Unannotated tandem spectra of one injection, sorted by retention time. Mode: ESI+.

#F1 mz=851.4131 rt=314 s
{"mass_to_charge": [106.8790,112.8641,158.9573,184.0665,246.0616,371.1521,387.2059,435.0337,436.8823,437.1903,438.1993,438.2390,439.1975,440.1987,468.2145,574.2382,579.9017,586.7780,631.3191,690.0898,765.5213,807.9775],
 "y": [53,57,65,211,68,61,61,60,61,999,218,62,54,56,83,62,59,69,57,72,66,53]}

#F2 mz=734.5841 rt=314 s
{"mass_to_charge": [66.9136,129.0796,158.9649,184.0688,185.0751,295.1433,317.9915,318.2045,319.2594,437.1929,437.6811,437.9308,438.2015,444.0055,486.8742,510.1136,590.8333,591.5680,593.1036,598.8348,699.2191,734.5751],
 "y": [98,90,100,362,98,80,98,96,78,999,82,80,92,88,88,88,114,134,98,90,78,184]}

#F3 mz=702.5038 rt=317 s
{"mass_to_charge": [69.9071,154.0885,158.9748,209.9803,226.9421,263.0288,287.2699,288.2862,288.9145,289.2901,290.2891,310.2711,311.2702,327.9237,352.9742,362.9302,379.9735,403.3795,438.1929,453.1703,563.5749,641.2605],
 "y": [147,174,214,204,261,187,160,999,134,140,204,374,180,147,217,157,167,184,140,190,217,157]}

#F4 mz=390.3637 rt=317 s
{"mass_to_charge": [119.0793,149.0160,166.1176,180.9649,186.1023,195.9404,210.9617,214.1204,237.1062,240.2630,242.1448,261.9361,269.9630,284.2884,297.0706,323.9045,326.3332,328.3173,329.3267,339.2170,370.8760,371.8690],
 "y": [233,237,233,225,158,162,183,162,187,237,262,187,233,204,212,208,175,999,266,200,254,191]}

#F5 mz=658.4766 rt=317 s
{"mass_to_charge": [226.9451,237.7408,244.1023,244.2589,245.2633,246.2612,288.2757,359.3082,368.3018,404.8753,437.1814,439.1805,446.2384,454.8873,505.1332,507.1743,513.0699,538.5292,553.8310,576.3136,594.2667,642.0921],
 "y": [68,96,68,999,224,66,61,58,60,57,181,67,57,60,73,61,79,76,71,73,95,58]}

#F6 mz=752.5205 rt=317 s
{"mass_to_charge": [212.1047,217.1150,224.1275,264.9231,337.0950,340.2668,392.0282,426.8640,431.3521,437.1942,438.1844,454.1747,475.0844,504.7040,551.5204,565.5414,601.7446,611.8305,633.0696,640.9633,642.6921,749.3933],
 "y": [184,263,217,192,238,464,184,201,188,999,289,201,226,196,196,242,238,201,209,180,209,201]}

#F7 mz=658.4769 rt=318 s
{"mass_to_charge": [194.9280,226.9451,232.7454,241.1056,242.9287,244.2580,245.2669,246.2675,353.2209,401.8704,423.1643,436.2044,437.1843,437.2231,438.2221,461.3472,473.2777,529.2112,560.9990,616.7913,632.7993,656.3112],
 "y": [213,247,276,205,230,999,343,192,242,205,188,180,464,305,184,184,217,180,205,213,184,251]}

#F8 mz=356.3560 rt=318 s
{"mass_to_charge": [99.9758,108.9687,113.1284,123.1078,153.1145,154.1206,169.0409,176.1212,182.9859,228.0975,241.9590,254.0271,263.1095,283.1003,294.2415,316.9846,326.8833,338.3382,339.3337,349.1309,354.2900,354.3277],
 "y": [657,594,796,645,607,619,607,556,619,683,733,632,695,619,872,619,720,999,683,619,569,657]}

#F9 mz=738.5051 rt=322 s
{"mass_to_charge": [176.8059,184.0696,244.1274,307.6849,324.2807,343.0648,425.3408,436.9254,437.1925,437.8478,438.0977,438.1948,439.1967,440.2032,456.2722,471.1814,510.8376,511.0715,592.1449,609.9822,648.9320,670.3107],
 "y": [33,112,32,36,33,27,26,27,999,37,26,303,66,27,26,26,26,26,32,29,28,28]}

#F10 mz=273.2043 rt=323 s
{"mass_to_charge": [86.8940,98.9678,116.9031,124.9872,148.0196,157.0592,159.0608,160.0633,160.9529,161.1397,162.0514,164.9505,172.0713,173.0701,174.0839,174.9457,185.0760,199.0891,215.1204,229.1386,245.0329,256.2616],
 "y": [80,64,73,69,83,76,999,152,107,79,100,77,374,187,82,63,140,66,70,90,64,84]}

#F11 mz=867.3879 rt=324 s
{"mass_to_charge": [257.9268,265.9510,315.1421,327.9494,341.1329,350.8174,356.2228,373.2520,438.2089,440.8922,453.1642,454.0608,454.1676,455.1723,456.1682,528.8732,590.7322,622.8350,652.2154,667.3882,738.2437,742.9542],
 "y": [34,34,30,32,35,31,35,32,36,32,999,31,301,126,95,31,33,31,32,34,31,44]}

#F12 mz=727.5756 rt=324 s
{"mass_to_charge": [84.9263,90.1192,127.0868,209.9662,240.1615,242.2786,288.0835,296.3297,297.3291,310.1642,313.3541,314.1916,314.3575,315.3624,375.2226,376.2446,381.0374,383.0596,428.9841,437.1927,438.1930,480.9224],
 "y": [35,29,29,37,28,63,32,190,28,30,999,48,425,29,32,28,29,29,29,52,30,41]}

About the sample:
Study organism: Bacteria
Mass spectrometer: maXis
Method: maXis LC-MS/MS
Medium: ISP2
Material: bacterial culture
Health: cystic fibrosis
Title: CF sputum bacterial isolates
Tags: Cystic Fibrosis isolates
